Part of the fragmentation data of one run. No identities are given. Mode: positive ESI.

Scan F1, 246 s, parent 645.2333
| m/z | rel. int. |
|---|---|
| 336.004 | 158 |
| 345.016 | 58 |
| 392.066 | 999 |
| 393.069 | 97 |
| 422.090 | 52 |
| 431.115 | 52 |
| 448.129 | 957 |
| 449.131 | 146 |

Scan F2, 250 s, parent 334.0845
| m/z | rel. int. |
|---|---|
| 158.974 | 91 |
| 161.096 | 66 |
| 252.031 | 65 |
| 270.042 | 657 |
| 288.053 | 601 |
| 293.058 | 999 |
| 294.061 | 85 |
| 311.069 | 172 |
| 317.081 | 183 |
| 334.083 | 232 |

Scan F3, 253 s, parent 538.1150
| m/z | rel. int. |
|---|---|
| 178.084 | 326 |
| 208.040 | 284 |
| 209.048 | 149 |
| 293.042 | 50 |
| 310.045 | 232 |
| 311.053 | 316 |
| 494.125 | 49 |
| 496.104 | 999 |
| 497.107 | 145 |
| 538.114 | 156 |

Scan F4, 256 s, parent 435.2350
| m/z | rel. int. |
|---|---|
| 333.204 | 26 |
| 357.167 | 26 |
| 373.235 | 45 |
| 379.054 | 20 |
| 385.162 | 30 |
| 403.171 | 156 |
| 404.174 | 25 |
| 417.188 | 53 |
| 417.229 | 19 |
| 435.240 | 999 |

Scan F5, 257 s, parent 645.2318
| m/z | rel. int. |
|---|---|
| 336.004 | 155 |
| 345.017 | 62 |
| 374.056 | 42 |
| 392.067 | 999 |
| 393.069 | 102 |
| 448.129 | 993 |
| 449.131 | 126 |

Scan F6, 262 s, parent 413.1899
| m/z | rel. int. |
|---|---|
| 169.133 | 15 |
| 177.052 | 25 |
| 241.120 | 29 |
| 259.130 | 279 |
| 260.134 | 28 |
| 319.153 | 14 |
| 337.163 | 17 |
| 381.186 | 15 |
| 395.181 | 26 |
| 413.194 | 999 |

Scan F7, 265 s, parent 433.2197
| m/z | rel. int. |
|---|---|
| 312.033 | 269 |
| 314.048 | 573 |
| 330.043 | 186 |
| 358.038 | 417 |
| 369.054 | 161 |
| 376.048 | 439 |
| 378.051 | 433 |
| 392.066 | 187 |
| 415.059 | 628 |
| 433.225 | 999 |

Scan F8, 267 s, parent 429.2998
| m/z | rel. int. |
|---|---|
| 85.065 | 652 |
| 95.086 | 240 |
| 113.060 | 443 |
| 159.117 | 209 |
| 251.179 | 390 |
| 269.190 | 370 |
| 281.226 | 230 |
| 287.201 | 999 |
| 393.279 | 447 |
| 411.290 | 613 |

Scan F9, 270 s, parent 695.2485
| m/z | rel. int. |
|---|---|
| 267.031 | 834 |
| 329.083 | 173 |
| 356.070 | 190 |
| 357.077 | 214 |
| 374.081 | 161 |
| 375.088 | 926 |
| 393.099 | 999 |
| 394.102 | 160 |
| 514.128 | 167 |
| 695.249 | 723 |

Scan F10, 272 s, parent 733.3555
| m/z | rel. int. |
|---|---|
| 179.107 | 48 |
| 193.047 | 66 |
| 259.131 | 107 |
| 319.154 | 59 |
| 343.151 | 71 |
| 413.193 | 999 |
| 414.196 | 168 |

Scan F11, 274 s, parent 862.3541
| m/z | rel. int. |
|---|---|
| 336.004 | 116 |
| 345.016 | 50 |
| 374.056 | 40 |
| 392.066 | 829 |
| 393.069 | 88 |
| 448.129 | 999 |
| 449.132 | 133 |

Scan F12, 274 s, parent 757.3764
| m/z | rel. int. |
|---|---|
| 203.104 | 55 |
| 343.151 | 208 |
| 437.216 | 999 |
| 438.219 | 177 |

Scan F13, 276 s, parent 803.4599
| m/z | rel. int. |
|---|---|
| 247.167 | 90 |
| 387.214 | 301 |
| 388.216 | 82 |
| 436.223 | 61 |
| 439.231 | 999 |
| 440.234 | 229 |

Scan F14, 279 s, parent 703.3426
| m/z | rel. int. |
|---|---|
| 163.037 | 125 |
| 203.104 | 228 |
| 243.136 | 65 |
| 343.151 | 999 |
| 344.155 | 107 |
| 357.167 | 55 |
| 369.203 | 49 |
| 383.183 | 463 |
| 384.186 | 57 |

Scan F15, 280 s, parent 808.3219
| m/z | rel. int. |
|---|---|
| 121.101 | 216 |
| 228.060 | 138 |
| 230.075 | 110 |
| 307.014 | 175 |
| 391.071 | 430 |
| 392.074 | 233 |
| 414.112 | 238 |
| 471.170 | 133 |
| 611.217 | 999 |
| 612.220 | 191 |

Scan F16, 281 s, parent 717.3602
| m/z | rel. int. |
|---|---|
| 163.037 | 80 |
| 177.052 | 45 |
| 203.104 | 50 |
| 243.136 | 158 |
| 357.167 | 393 |
| 358.170 | 42 |
| 369.204 | 123 |
| 370.207 | 138 |
| 383.183 | 999 |
| 384.186 | 125 |

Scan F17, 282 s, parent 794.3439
| m/z | rel. int. |
|---|---|
| 230.075 | 345 |
| 258.070 | 450 |
| 307.014 | 224 |
| 335.009 | 130 |
| 370.122 | 232 |
| 391.071 | 475 |
| 392.068 | 805 |
| 448.129 | 505 |
| 597.239 | 999 |
| 598.242 | 248 |

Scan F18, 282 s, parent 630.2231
| m/z | rel. int. |
|---|---|
| 335.009 | 201 |
| 347.081 | 135 |
| 378.051 | 91 |
| 391.071 | 370 |
| 392.072 | 193 |
| 406.095 | 166 |
| 433.118 | 999 |
| 434.118 | 217 |
| 448.129 | 108 |
| 570.215 | 86 |

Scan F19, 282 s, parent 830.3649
| m/z | rel. int. |
|---|---|
| 336.004 | 121 |
| 392.066 | 910 |
| 415.209 | 130 |
| 416.078 | 141 |
| 439.231 | 132 |
| 443.102 | 261 |
| 448.129 | 999 |
| 449.132 | 144 |
| 485.149 | 559 |
| 503.160 | 482 |

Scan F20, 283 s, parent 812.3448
| m/z | rel. int. |
|---|---|
| 336.005 | 151 |
| 391.071 | 184 |
| 392.068 | 999 |
| 393.071 | 188 |
| 417.131 | 161 |
| 448.129 | 791 |
| 449.132 | 157 |
| 573.213 | 316 |
| 614.235 | 287 |
| 615.242 | 214 |

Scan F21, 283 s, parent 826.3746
| m/z | rel. int. |
|---|---|
| 336.004 | 99 |
| 392.067 | 819 |
| 393.069 | 123 |
| 406.095 | 74 |
| 448.129 | 999 |
| 449.132 | 173 |
| 570.215 | 40 |
| 629.265 | 158 |

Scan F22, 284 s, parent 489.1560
| m/z | rel. int. |
|---|---|
| 336.004 | 204 |
| 345.016 | 97 |
| 374.056 | 61 |
| 392.066 | 999 |
| 393.069 | 127 |
| 448.129 | 744 |
| 449.132 | 112 |

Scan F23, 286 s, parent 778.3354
| m/z | rel. int. |
|---|---|
| 247.167 | 299 |
| 277.088 | 184 |
| 309.078 | 186 |
| 401.230 | 999 |
| 416.128 | 171 |
| 417.135 | 379 |
| 419.174 | 111 |
| 435.146 | 264 |
| 638.289 | 104 |
| 778.334 | 166 |

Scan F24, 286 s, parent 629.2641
| m/z | rel. int. |
|---|---|
| 147.117 | 43 |
| 376.085 | 105 |
| 378.100 | 94 |
| 406.095 | 999 |
| 407.098 | 102 |
| 539.197 | 68 |
| 570.214 | 798 |
| 571.218 | 130 |
| 629.264 | 56 |

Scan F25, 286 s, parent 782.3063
| m/z | rel. int. |
|---|---|
| 310.065 | 111 |
| 356.070 | 349 |
| 376.096 | 89 |
| 388.097 | 426 |
| 392.066 | 187 |
| 406.095 | 206 |
| 431.139 | 405 |
| 448.130 | 103 |
| 585.202 | 999 |
| 586.205 | 211 |

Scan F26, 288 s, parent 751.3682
| m/z | rel. int. |
|---|---|
| 237.080 | 296 |
| 255.090 | 156 |
| 267.032 | 140 |
| 373.132 | 585 |
| 389.104 | 164 |
| 391.143 | 999 |
| 414.159 | 208 |
| 443.246 | 133 |
| 597.310 | 313 |
| 751.375 | 848 |

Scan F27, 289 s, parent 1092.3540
| m/z | rel. int. |
|---|---|
| 336.004 | 168 |
| 345.016 | 69 |
| 374.056 | 45 |
| 392.066 | 973 |
| 393.069 | 91 |
| 448.129 | 999 |
| 449.132 | 111 |

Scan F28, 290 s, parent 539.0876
| m/z | rel. int. |
|---|---|
| 378.003 | 95 |
| 379.010 | 38 |
| 406.094 | 44 |
| 413.020 | 38 |
| 427.009 | 45 |
| 465.014 | 36 |
| 482.017 | 52 |
| 483.025 | 537 |
| 484.028 | 75 |
| 539.088 | 999 |

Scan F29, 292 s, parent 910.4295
| m/z | rel. int. |
|---|---|
| 336.004 | 112 |
| 392.066 | 879 |
| 393.069 | 189 |
| 446.134 | 44 |
| 448.129 | 999 |
| 449.132 | 258 |
| 695.311 | 58 |
| 713.322 | 65 |

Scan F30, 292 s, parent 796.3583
| m/z | rel. int. |
|---|---|
| 391.071 | 325 |
| 392.068 | 962 |
| 393.071 | 145 |
| 402.149 | 158 |
| 429.196 | 132 |
| 448.129 | 759 |
| 449.132 | 160 |
| 459.207 | 499 |
| 599.254 | 999 |
| 600.257 | 259 |

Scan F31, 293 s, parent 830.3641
| m/z | rel. int. |
|---|---|
| 336.004 | 94 |
| 392.066 | 836 |
| 393.069 | 107 |
| 448.129 | 999 |
| 449.132 | 167 |
| 485.150 | 61 |
| 503.160 | 64 |
| 554.220 | 49 |
| 615.248 | 60 |
| 633.258 | 67 |

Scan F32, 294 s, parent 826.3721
| m/z | rel. int. |
|---|---|
| 336.004 | 142 |
| 392.066 | 990 |
| 393.069 | 342 |
| 406.095 | 443 |
| 448.129 | 999 |
| 449.132 | 471 |
| 450.134 | 95 |
| 570.215 | 563 |
| 571.218 | 111 |
| 629.265 | 127 |

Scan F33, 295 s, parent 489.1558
| m/z | rel. int. |
|---|---|
| 336.004 | 197 |
| 345.016 | 92 |
| 374.056 | 60 |
| 392.066 | 999 |
| 393.069 | 112 |
| 448.129 | 775 |
| 449.132 | 107 |

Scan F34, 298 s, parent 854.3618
| m/z | rel. int. |
|---|---|
| 336.004 | 142 |
| 391.070 | 108 |
| 392.067 | 999 |
| 393.069 | 521 |
| 434.089 | 148 |
| 448.129 | 964 |
| 449.132 | 720 |
| 450.134 | 160 |
| 598.210 | 514 |
| 657.259 | 159 |

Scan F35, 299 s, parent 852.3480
| m/z | rel. int. |
|---|---|
| 336.004 | 102 |
| 392.066 | 803 |
| 393.069 | 89 |
| 448.129 | 999 |
| 449.132 | 136 |

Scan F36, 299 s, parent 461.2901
| m/z | rel. int. |
|---|---|
| 85.065 | 186 |
| 113.060 | 150 |
| 311.201 | 152 |
| 389.248 | 135 |
| 406.082 | 130 |
| 407.258 | 454 |
| 425.268 | 999 |
| 426.272 | 203 |
| 443.278 | 565 |
| 461.293 | 625 |

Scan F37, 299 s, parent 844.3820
| m/z | rel. int. |
|---|---|
| 293.083 | 999 |
| 311.094 | 207 |
| 336.004 | 141 |
| 348.138 | 142 |
| 392.067 | 952 |
| 393.069 | 185 |
| 448.129 | 937 |
| 449.130 | 228 |
| 450.171 | 929 |
| 647.275 | 240 |

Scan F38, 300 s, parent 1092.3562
| m/z | rel. int. |
|---|---|
| 336.004 | 165 |
| 345.016 | 68 |
| 374.056 | 43 |
| 392.066 | 953 |
| 393.069 | 98 |
| 448.128 | 999 |
| 449.131 | 118 |

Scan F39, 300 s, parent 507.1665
| m/z | rel. int. |
|---|---|
| 336.004 | 181 |
| 345.016 | 85 |
| 374.056 | 52 |
| 392.067 | 999 |
| 393.069 | 103 |
| 448.129 | 902 |
| 449.132 | 121 |

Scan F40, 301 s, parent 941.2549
| m/z | rel. int. |
|---|---|
| 336.004 | 143 |
| 345.017 | 49 |
| 392.066 | 900 |
| 393.069 | 112 |
| 448.129 | 999 |
| 449.132 | 153 |

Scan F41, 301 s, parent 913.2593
| m/z | rel. int. |
|---|---|
| 336.004 | 151 |
| 345.016 | 58 |
| 392.066 | 996 |
| 393.069 | 163 |
| 447.122 | 64 |
| 448.129 | 999 |
| 449.132 | 222 |
| 674.144 | 108 |
| 716.155 | 509 |
| 717.158 | 120 |

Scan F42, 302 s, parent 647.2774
| m/z | rel. int. |
|---|---|
| 270.042 | 162 |
| 293.084 | 678 |
| 311.094 | 460 |
| 348.139 | 183 |
| 392.066 | 653 |
| 393.069 | 924 |
| 394.071 | 487 |
| 448.129 | 451 |
| 449.132 | 999 |
| 450.134 | 473 |

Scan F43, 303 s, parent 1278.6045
| m/z | rel. int. |
|---|---|
| 392.066 | 785 |
| 393.069 | 85 |
| 448.129 | 999 |
| 449.133 | 124 |
| 469.154 | 130 |
| 576.228 | 132 |
| 604.223 | 180 |
| 622.233 | 359 |
| 666.259 | 491 |
| 667.262 | 87 |

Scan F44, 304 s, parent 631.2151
| m/z | rel. int. |
|---|---|
| 336.004 | 110 |
| 345.016 | 84 |
| 378.051 | 772 |
| 379.054 | 65 |
| 392.067 | 527 |
| 416.128 | 68 |
| 434.113 | 999 |
| 435.117 | 116 |
| 435.206 | 63 |
| 448.129 | 463 |

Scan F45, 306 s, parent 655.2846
| m/z | rel. int. |
|---|---|
| 307.014 | 242 |
| 335.008 | 134 |
| 389.076 | 74 |
| 391.071 | 310 |
| 392.077 | 110 |
| 577.213 | 71 |
| 595.224 | 207 |
| 596.261 | 82 |
| 637.237 | 99 |
| 655.275 | 999 |

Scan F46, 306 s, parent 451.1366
| m/z | rel. int. |
|---|---|
| 120.066 | 112 |
| 331.190 | 48 |
| 337.005 | 129 |
| 338.008 | 204 |
| 347.021 | 101 |
| 376.061 | 57 |
| 393.069 | 259 |
| 394.071 | 999 |
| 395.073 | 199 |
| 451.136 | 158 |

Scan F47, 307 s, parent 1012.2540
| m/z | rel. int. |
|---|---|
| 392.066 | 554 |
| 448.129 | 516 |
| 753.148 | 630 |
| 754.151 | 161 |
| 771.159 | 199 |
| 779.128 | 999 |
| 780.131 | 268 |
| 797.139 | 601 |
| 798.142 | 151 |
| 815.149 | 147 |

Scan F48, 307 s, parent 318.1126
| m/z | rel. int. |
|---|---|
| 123.044 | 41 |
| 145.101 | 40 |
| 254.070 | 130 |
| 272.081 | 999 |
| 273.084 | 63 |
| 277.086 | 65 |
| 290.091 | 254 |
| 295.096 | 245 |
| 318.114 | 43 |

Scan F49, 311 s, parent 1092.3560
| m/z | rel. int. |
|---|---|
| 336.004 | 167 |
| 345.016 | 72 |
| 374.056 | 50 |
| 392.066 | 974 |
| 393.069 | 82 |
| 448.128 | 999 |
| 449.132 | 95 |

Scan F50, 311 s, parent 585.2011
| m/z | rel. int. |
|---|---|
| 307.014 | 569 |
| 308.017 | 43 |
| 334.074 | 44 |
| 335.008 | 321 |
| 363.076 | 145 |
| 391.071 | 999 |
| 392.074 | 124 |
| 409.081 | 71 |
| 432.098 | 107 |
| 585.201 | 415 |

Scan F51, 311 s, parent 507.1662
| m/z | rel. int. |
|---|---|
| 95.086 | 40 |
| 336.004 | 175 |
| 345.017 | 90 |
| 374.056 | 46 |
| 392.066 | 999 |
| 393.069 | 111 |
| 448.129 | 853 |
| 449.132 | 115 |

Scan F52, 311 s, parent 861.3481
| m/z | rel. int. |
|---|---|
| 336.004 | 123 |
| 392.066 | 896 |
| 393.069 | 98 |
| 448.129 | 999 |
| 449.132 | 128 |
| 574.212 | 711 |
| 575.215 | 140 |
| 602.207 | 117 |
| 620.217 | 210 |
| 664.244 | 446 |

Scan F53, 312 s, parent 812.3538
| m/z | rel. int. |
|---|---|
| 336.004 | 126 |
| 391.071 | 136 |
| 392.067 | 895 |
| 393.069 | 131 |
| 399.214 | 382 |
| 448.129 | 999 |
| 449.132 | 183 |
| 513.181 | 68 |
| 597.238 | 70 |
| 615.248 | 277 |

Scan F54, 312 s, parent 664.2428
| m/z | rel. int. |
|---|---|
| 401.055 | 51 |
| 411.063 | 69 |
| 413.079 | 174 |
| 531.195 | 77 |
| 546.219 | 48 |
| 559.190 | 76 |
| 574.212 | 999 |
| 575.215 | 219 |
| 602.207 | 124 |
| 664.244 | 233 |

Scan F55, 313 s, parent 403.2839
| m/z | rel. int. |
|---|---|
| 81.070 | 312 |
| 107.086 | 383 |
| 147.117 | 272 |
| 161.132 | 377 |
| 189.128 | 342 |
| 339.268 | 261 |
| 357.279 | 298 |
| 367.263 | 256 |
| 385.275 | 465 |
| 403.288 | 999 |

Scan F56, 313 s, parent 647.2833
| m/z | rel. int. |
|---|---|
| 293.084 | 268 |
| 311.094 | 132 |
| 336.004 | 164 |
| 337.006 | 159 |
| 392.066 | 639 |
| 393.069 | 999 |
| 394.071 | 706 |
| 448.129 | 466 |
| 449.132 | 986 |
| 450.130 | 825 |

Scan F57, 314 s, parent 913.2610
| m/z | rel. int. |
|---|---|
| 336.004 | 154 |
| 392.066 | 979 |
| 393.069 | 145 |
| 447.121 | 73 |
| 448.129 | 999 |
| 449.132 | 187 |
| 539.078 | 65 |
| 674.144 | 119 |
| 716.155 | 543 |
| 717.158 | 140 |

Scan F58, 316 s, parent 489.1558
| m/z | rel. int. |
|---|---|
| 336.004 | 208 |
| 345.016 | 98 |
| 350.056 | 40 |
| 374.056 | 62 |
| 392.066 | 999 |
| 393.069 | 105 |
| 448.129 | 799 |
| 449.132 | 110 |

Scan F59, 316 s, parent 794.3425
| m/z | rel. int. |
|---|---|
| 307.014 | 278 |
| 335.009 | 180 |
| 391.071 | 723 |
| 392.071 | 999 |
| 448.129 | 727 |
| 498.157 | 304 |
| 499.163 | 115 |
| 567.228 | 112 |
| 579.228 | 423 |
| 597.239 | 288 |

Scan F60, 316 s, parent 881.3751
| m/z | rel. int. |
|---|---|
| 336.004 | 134 |
| 392.066 | 999 |
| 393.069 | 118 |
| 448.129 | 839 |
| 449.132 | 129 |
| 578.242 | 107 |
| 593.194 | 109 |
| 622.233 | 901 |
| 623.236 | 215 |
| 684.269 | 210 |

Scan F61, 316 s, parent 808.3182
| m/z | rel. int. |
|---|---|
| 307.014 | 200 |
| 335.009 | 130 |
| 391.071 | 370 |
| 392.070 | 241 |
| 396.101 | 270 |
| 414.112 | 103 |
| 448.129 | 205 |
| 593.208 | 103 |
| 611.217 | 999 |
| 612.220 | 238 |

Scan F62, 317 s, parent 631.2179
| m/z | rel. int. |
|---|---|
| 336.005 | 93 |
| 345.017 | 73 |
| 378.051 | 696 |
| 379.054 | 73 |
| 392.067 | 478 |
| 393.069 | 54 |
| 434.113 | 999 |
| 435.116 | 124 |
| 448.129 | 463 |
| 449.132 | 71 |

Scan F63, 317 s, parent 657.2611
| m/z | rel. int. |
|---|---|
| 307.014 | 332 |
| 335.009 | 206 |
| 336.005 | 136 |
| 363.076 | 92 |
| 391.071 | 500 |
| 392.067 | 874 |
| 448.129 | 999 |
| 449.133 | 143 |
| 597.238 | 215 |
| 657.258 | 638 |

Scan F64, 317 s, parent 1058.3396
| m/z | rel. int. |
|---|---|
| 275.073 | 120 |
| 336.004 | 140 |
| 392.066 | 999 |
| 448.129 | 703 |
| 526.097 | 160 |
| 610.209 | 150 |
| 612.224 | 96 |
| 666.144 | 170 |
| 698.133 | 178 |
| 1058.340 | 178 |

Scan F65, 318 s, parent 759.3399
| m/z | rel. int. |
|---|---|
| 259.101 | 184 |
| 277.111 | 411 |
| 295.122 | 114 |
| 353.143 | 57 |
| 399.148 | 341 |
| 417.158 | 999 |
| 418.162 | 128 |
| 435.169 | 52 |
| 440.174 | 131 |
| 759.340 | 515 |

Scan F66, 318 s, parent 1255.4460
| m/z | rel. int. |
|---|---|
| 307.014 | 173 |
| 335.008 | 107 |
| 391.071 | 316 |
| 392.069 | 231 |
| 396.101 | 257 |
| 448.129 | 141 |
| 593.207 | 104 |
| 611.217 | 999 |
| 612.220 | 202 |
| 1058.340 | 105 |

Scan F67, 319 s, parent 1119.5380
| m/z | rel. int. |
|---|---|
| 259.100 | 48 |
| 277.111 | 123 |
| 399.147 | 158 |
| 417.158 | 582 |
| 418.161 | 56 |
| 440.174 | 91 |
| 759.339 | 999 |
| 760.343 | 206 |

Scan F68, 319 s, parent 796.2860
| m/z | rel. int. |
|---|---|
| 243.136 | 193 |
| 296.047 | 626 |
| 297.055 | 999 |
| 383.183 | 668 |
| 392.065 | 324 |
| 418.084 | 242 |
| 436.094 | 405 |
| 448.129 | 266 |
| 455.113 | 536 |
| 796.287 | 708 |

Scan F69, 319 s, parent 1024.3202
| m/z | rel. int. |
|---|---|
| 275.073 | 309 |
| 467.024 | 142 |
| 469.040 | 104 |
| 485.035 | 141 |
| 526.098 | 124 |
| 687.169 | 453 |
| 689.184 | 293 |
| 827.217 | 999 |
| 828.220 | 259 |
| 1024.322 | 240 |

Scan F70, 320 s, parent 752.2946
| m/z | rel. int. |
|---|---|
| 392.066 | 177 |
| 448.129 | 164 |
| 554.184 | 188 |
| 555.191 | 999 |
| 556.194 | 206 |

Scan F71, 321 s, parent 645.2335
| m/z | rel. int. |
|---|---|
| 336.004 | 155 |
| 345.017 | 58 |
| 374.056 | 48 |
| 392.067 | 903 |
| 393.069 | 83 |
| 448.129 | 999 |
| 449.132 | 124 |

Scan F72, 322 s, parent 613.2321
| m/z | rel. int. |
|---|---|
| 276.081 | 200 |
| 307.014 | 698 |
| 335.009 | 405 |
| 363.076 | 178 |
| 391.071 | 999 |
| 392.077 | 241 |
| 398.117 | 351 |
| 416.128 | 559 |
| 473.186 | 361 |
| 613.232 | 896 |

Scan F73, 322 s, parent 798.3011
| m/z | rel. int. |
|---|---|
| 296.046 | 420 |
| 297.054 | 874 |
| 298.061 | 322 |
| 383.183 | 704 |
| 385.198 | 488 |
| 420.099 | 330 |
| 436.094 | 294 |
| 438.110 | 450 |
| 455.112 | 465 |
| 798.303 | 999 |

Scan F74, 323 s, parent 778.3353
| m/z | rel. int. |
|---|---|
| 276.080 | 248 |
| 277.088 | 486 |
| 309.078 | 239 |
| 392.066 | 172 |
| 398.117 | 275 |
| 416.128 | 205 |
| 417.136 | 999 |
| 435.146 | 390 |
| 448.129 | 215 |
| 778.336 | 581 |

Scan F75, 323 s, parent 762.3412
| m/z | rel. int. |
|---|---|
| 276.080 | 225 |
| 277.089 | 252 |
| 279.127 | 949 |
| 297.137 | 285 |
| 382.123 | 195 |
| 401.166 | 462 |
| 417.133 | 538 |
| 419.174 | 999 |
| 435.146 | 203 |
| 762.345 | 592 |

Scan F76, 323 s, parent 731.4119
| m/z | rel. int. |
|---|---|
| 163.037 | 140 |
| 229.156 | 170 |
| 245.151 | 251 |
| 369.204 | 666 |
| 370.207 | 102 |
| 385.198 | 999 |
| 386.202 | 149 |

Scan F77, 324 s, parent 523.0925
| m/z | rel. int. |
|---|---|
| 345.005 | 51 |
| 362.008 | 126 |
| 363.015 | 45 |
| 397.025 | 41 |
| 411.014 | 76 |
| 428.019 | 40 |
| 466.021 | 55 |
| 467.030 | 571 |
| 468.032 | 66 |
| 523.092 | 999 |

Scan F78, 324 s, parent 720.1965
| m/z | rel. int. |
|---|---|
| 362.008 | 44 |
| 392.066 | 61 |
| 448.129 | 61 |
| 467.030 | 387 |
| 468.033 | 52 |
| 523.092 | 999 |
| 524.095 | 180 |

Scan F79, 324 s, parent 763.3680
| m/z | rel. int. |
|---|---|
| 277.087 | 172 |
| 279.127 | 952 |
| 297.137 | 318 |
| 309.078 | 130 |
| 401.165 | 477 |
| 417.134 | 296 |
| 419.174 | 999 |
| 420.178 | 186 |
| 442.190 | 179 |
| 763.366 | 767 |

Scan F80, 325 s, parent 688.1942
| m/z | rel. int. |
|---|---|
| 274.065 | 167 |
| 276.080 | 185 |
| 294.091 | 141 |
| 398.117 | 304 |
| 416.128 | 274 |
| 438.039 | 470 |
| 466.034 | 999 |
| 467.038 | 187 |
| 548.149 | 180 |
| 688.195 | 480 |

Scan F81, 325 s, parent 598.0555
| m/z | rel. int. |
|---|---|
| 307.014 | 143 |
| 308.016 | 21 |
| 335.009 | 80 |
| 363.076 | 34 |
| 391.071 | 210 |
| 392.076 | 70 |
| 555.036 | 43 |
| 561.217 | 21 |
| 579.228 | 24 |
| 598.055 | 999 |

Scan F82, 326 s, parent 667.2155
| m/z | rel. int. |
|---|---|
| 163.024 | 136 |
| 336.004 | 112 |
| 392.067 | 833 |
| 393.069 | 81 |
| 448.129 | 999 |
| 449.132 | 123 |
| 667.214 | 126 |

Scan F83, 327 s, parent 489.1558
| m/z | rel. int. |
|---|---|
| 336.004 | 209 |
| 345.016 | 96 |
| 350.055 | 45 |
| 374.056 | 59 |
| 392.066 | 999 |
| 393.069 | 112 |
| 448.129 | 773 |
| 449.132 | 117 |

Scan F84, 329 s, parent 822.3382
| m/z | rel. int. |
|---|---|
| 121.101 | 304 |
| 228.060 | 189 |
| 230.075 | 131 |
| 392.066 | 193 |
| 406.095 | 339 |
| 428.128 | 200 |
| 448.129 | 182 |
| 471.170 | 130 |
| 625.233 | 999 |
| 626.236 | 214 |

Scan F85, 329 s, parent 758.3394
| m/z | rel. int. |
|---|---|
| 177.052 | 123 |
| 243.136 | 161 |
| 383.183 | 428 |
| 384.186 | 121 |
| 385.198 | 403 |
| 392.067 | 428 |
| 397.199 | 999 |
| 398.201 | 152 |
| 448.129 | 453 |
| 543.228 | 241 |

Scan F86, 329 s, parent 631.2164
| m/z | rel. int. |
|---|---|
| 177.088 | 203 |
| 207.099 | 170 |
| 283.152 | 87 |
| 336.004 | 111 |
| 345.017 | 76 |
| 378.051 | 764 |
| 392.067 | 539 |
| 434.113 | 999 |
| 435.116 | 126 |
| 448.129 | 450 |

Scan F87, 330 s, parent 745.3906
| m/z | rel. int. |
|---|---|
| 163.037 | 157 |
| 177.052 | 88 |
| 243.136 | 233 |
| 245.151 | 115 |
| 371.219 | 211 |
| 383.183 | 999 |
| 384.186 | 219 |
| 385.198 | 558 |
| 397.198 | 649 |
| 398.202 | 109 |

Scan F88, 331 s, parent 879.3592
| m/z | rel. int. |
|---|---|
| 336.004 | 131 |
| 345.017 | 46 |
| 392.067 | 923 |
| 393.069 | 112 |
| 448.129 | 999 |
| 449.132 | 153 |
| 595.210 | 68 |
| 638.228 | 226 |
| 639.234 | 95 |
| 682.252 | 104 |

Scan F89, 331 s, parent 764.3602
| m/z | rel. int. |
|---|---|
| 275.072 | 313 |
| 276.080 | 295 |
| 277.088 | 364 |
| 309.078 | 405 |
| 398.117 | 339 |
| 416.127 | 294 |
| 417.136 | 999 |
| 419.176 | 398 |
| 435.146 | 370 |
| 764.356 | 935 |

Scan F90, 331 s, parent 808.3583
| m/z | rel. int. |
|---|---|
| 187.148 | 67 |
| 336.004 | 150 |
| 392.067 | 999 |
| 393.069 | 133 |
| 406.094 | 127 |
| 439.181 | 70 |
| 448.129 | 901 |
| 449.132 | 158 |
| 611.255 | 291 |
| 612.258 | 69 |

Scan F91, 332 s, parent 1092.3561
| m/z | rel. int. |
|---|---|
| 336.003 | 171 |
| 345.016 | 73 |
| 374.055 | 51 |
| 392.066 | 999 |
| 393.069 | 83 |
| 448.128 | 979 |
| 449.131 | 85 |

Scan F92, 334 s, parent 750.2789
| m/z | rel. int. |
|---|---|
| 336.004 | 105 |
| 392.066 | 787 |
| 393.069 | 88 |
| 448.129 | 999 |
| 449.132 | 134 |

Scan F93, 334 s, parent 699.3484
| m/z | rel. int. |
|---|---|
| 177.052 | 185 |
| 243.136 | 165 |
| 397.198 | 999 |
| 398.201 | 123 |

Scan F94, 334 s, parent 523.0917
| m/z | rel. int. |
|---|---|
| 345.005 | 36 |
| 346.013 | 31 |
| 362.008 | 100 |
| 363.015 | 32 |
| 411.014 | 61 |
| 428.019 | 33 |
| 466.022 | 47 |
| 467.030 | 524 |
| 468.032 | 63 |
| 523.093 | 999 |

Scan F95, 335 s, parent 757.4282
| m/z | rel. int. |
|---|---|
| 177.052 | 186 |
| 229.156 | 86 |
| 243.135 | 152 |
| 383.219 | 206 |
| 397.198 | 999 |
| 398.201 | 152 |

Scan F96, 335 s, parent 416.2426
| m/z | rel. int. |
|---|---|
| 58.065 | 629 |
| 102.055 | 598 |
| 119.086 | 574 |
| 120.065 | 646 |
| 135.044 | 500 |
| 188.055 | 999 |
| 229.195 | 465 |
| 271.206 | 846 |
| 398.232 | 691 |
| 416.248 | 520 |

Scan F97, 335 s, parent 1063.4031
| m/z | rel. int. |
|---|---|
| 392.066 | 181 |
| 419.175 | 999 |
| 420.178 | 105 |
| 448.128 | 205 |

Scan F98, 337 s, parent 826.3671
| m/z | rel. int. |
|---|---|
| 167.070 | 92 |
| 336.004 | 135 |
| 389.093 | 166 |
| 392.066 | 951 |
| 393.069 | 203 |
| 436.105 | 626 |
| 448.129 | 999 |
| 449.132 | 263 |
| 479.124 | 461 |
| 629.257 | 155 |

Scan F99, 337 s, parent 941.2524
| m/z | rel. int. |
|---|---|
| 336.004 | 135 |
| 345.016 | 51 |
| 392.066 | 876 |
| 393.069 | 106 |
| 448.129 | 999 |
| 449.132 | 151 |

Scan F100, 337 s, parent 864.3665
| m/z | rel. int. |
|---|---|
| 336.004 | 143 |
| 345.017 | 60 |
| 374.055 | 42 |
| 392.066 | 902 |
| 393.069 | 270 |
| 419.175 | 41 |
| 448.129 | 999 |
| 449.132 | 391 |
| 450.133 | 40 |

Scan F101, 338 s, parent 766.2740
| m/z | rel. int. |
|---|---|
| 336.004 | 131 |
| 345.017 | 52 |
| 374.056 | 40 |
| 392.066 | 886 |
| 393.069 | 103 |
| 448.129 | 999 |
| 449.132 | 155 |
| 525.181 | 84 |
| 569.170 | 156 |

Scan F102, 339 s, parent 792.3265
| m/z | rel. int. |
|---|---|
| 279.127 | 118 |
| 307.014 | 302 |
| 335.008 | 198 |
| 391.071 | 506 |
| 392.071 | 218 |
| 415.179 | 113 |
| 433.190 | 173 |
| 448.129 | 115 |
| 595.223 | 999 |
| 596.225 | 226 |

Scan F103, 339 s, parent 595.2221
| m/z | rel. int. |
|---|---|
| 307.014 | 624 |
| 335.008 | 353 |
| 363.076 | 158 |
| 391.071 | 808 |
| 392.077 | 181 |
| 398.119 | 63 |
| 409.081 | 61 |
| 432.097 | 76 |
| 566.220 | 51 |
| 595.222 | 999 |

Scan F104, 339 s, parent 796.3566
| m/z | rel. int. |
|---|---|
| 307.014 | 468 |
| 335.008 | 297 |
| 391.071 | 999 |
| 392.068 | 773 |
| 393.070 | 136 |
| 419.175 | 164 |
| 448.129 | 621 |
| 449.132 | 172 |
| 599.253 | 757 |
| 600.257 | 176 |

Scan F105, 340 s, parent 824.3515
| m/z | rel. int. |
|---|---|
| 392.066 | 715 |
| 393.069 | 227 |
| 398.117 | 275 |
| 406.094 | 278 |
| 430.144 | 639 |
| 448.129 | 722 |
| 449.132 | 333 |
| 473.186 | 181 |
| 627.248 | 999 |
| 628.252 | 242 |

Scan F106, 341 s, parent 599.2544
| m/z | rel. int. |
|---|---|
| 307.014 | 719 |
| 335.008 | 395 |
| 363.076 | 174 |
| 384.138 | 109 |
| 391.071 | 999 |
| 392.077 | 381 |
| 432.098 | 199 |
| 459.206 | 129 |
| 581.243 | 115 |
| 599.254 | 601 |

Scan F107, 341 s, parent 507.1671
| m/z | rel. int. |
|---|---|
| 336.004 | 171 |
| 345.017 | 73 |
| 374.056 | 44 |
| 392.066 | 999 |
| 393.069 | 104 |
| 448.129 | 903 |
| 449.132 | 117 |

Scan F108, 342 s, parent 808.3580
| m/z | rel. int. |
|---|---|
| 336.004 | 117 |
| 392.066 | 987 |
| 393.069 | 111 |
| 406.094 | 233 |
| 439.181 | 112 |
| 448.129 | 999 |
| 449.132 | 142 |
| 457.191 | 80 |
| 512.173 | 136 |
| 611.253 | 302 |

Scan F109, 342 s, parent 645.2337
| m/z | rel. int. |
|---|---|
| 336.004 | 152 |
| 345.017 | 63 |
| 374.056 | 42 |
| 392.066 | 923 |
| 393.069 | 95 |
| 448.129 | 999 |
| 449.132 | 95 |

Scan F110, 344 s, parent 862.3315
| m/z | rel. int. |
|---|---|
| 119.086 | 92 |
| 311.045 | 195 |
| 336.004 | 139 |
| 345.016 | 52 |
| 374.056 | 43 |
| 392.066 | 999 |
| 393.069 | 90 |
| 448.129 | 967 |
| 449.132 | 114 |

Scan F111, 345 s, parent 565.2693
| m/z | rel. int. |
|---|---|
| 267.068 | 216 |
| 268.076 | 323 |
| 270.042 | 176 |
| 288.053 | 191 |
| 364.121 | 170 |
| 382.131 | 999 |
| 435.170 | 361 |
| 464.173 | 253 |
| 547.260 | 194 |
| 565.270 | 320 |

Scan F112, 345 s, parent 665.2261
| m/z | rel. int. |
|---|---|
| 119.086 | 710 |
| 212.972 | 171 |
| 230.983 | 222 |
| 270.043 | 129 |
| 288.053 | 142 |
| 311.045 | 999 |
| 312.050 | 126 |
| 325.061 | 127 |
| 337.060 | 122 |
| 353.054 | 120 |

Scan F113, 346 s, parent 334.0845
| m/z | rel. int. |
|---|---|
| 158.974 | 82 |
| 252.031 | 63 |
| 270.042 | 606 |
| 288.053 | 607 |
| 292.988 | 71 |
| 293.058 | 999 |
| 293.993 | 132 |
| 294.061 | 93 |
| 311.069 | 208 |
| 334.085 | 383 |

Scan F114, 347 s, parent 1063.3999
| m/z | rel. int. |
|---|---|
| 392.066 | 198 |
| 419.175 | 999 |
| 420.178 | 116 |
| 448.129 | 201 |

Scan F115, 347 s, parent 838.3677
| m/z | rel. int. |
|---|---|
| 336.004 | 102 |
| 392.067 | 824 |
| 393.069 | 96 |
| 448.129 | 999 |
| 449.132 | 158 |

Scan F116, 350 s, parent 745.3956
| m/z | rel. int. |
|---|---|
| 177.052 | 372 |
| 229.156 | 99 |
| 333.090 | 146 |
| 383.219 | 383 |
| 385.235 | 999 |
| 386.238 | 101 |
| 392.066 | 629 |
| 448.129 | 709 |
| 449.133 | 155 |
| 500.270 | 107 |

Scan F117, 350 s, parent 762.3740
| m/z | rel. int. |
|---|---|
| 275.058 | 179 |
| 336.004 | 141 |
| 392.066 | 999 |
| 393.070 | 160 |
| 399.214 | 288 |
| 424.141 | 126 |
| 448.129 | 963 |
| 449.132 | 193 |
| 454.152 | 350 |
| 565.269 | 231 |

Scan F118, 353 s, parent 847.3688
| m/z | rel. int. |
|---|---|
| 201.164 | 83 |
| 336.004 | 139 |
| 392.066 | 980 |
| 393.069 | 160 |
| 432.098 | 116 |
| 448.129 | 999 |
| 449.133 | 226 |
| 476.124 | 217 |
| 606.239 | 88 |
| 650.265 | 57 |

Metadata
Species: Alternaria
Instrument: Q Exactive
This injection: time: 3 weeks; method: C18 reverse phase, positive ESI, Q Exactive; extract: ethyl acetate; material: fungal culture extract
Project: Chemical and Genetic Fungal Diversity
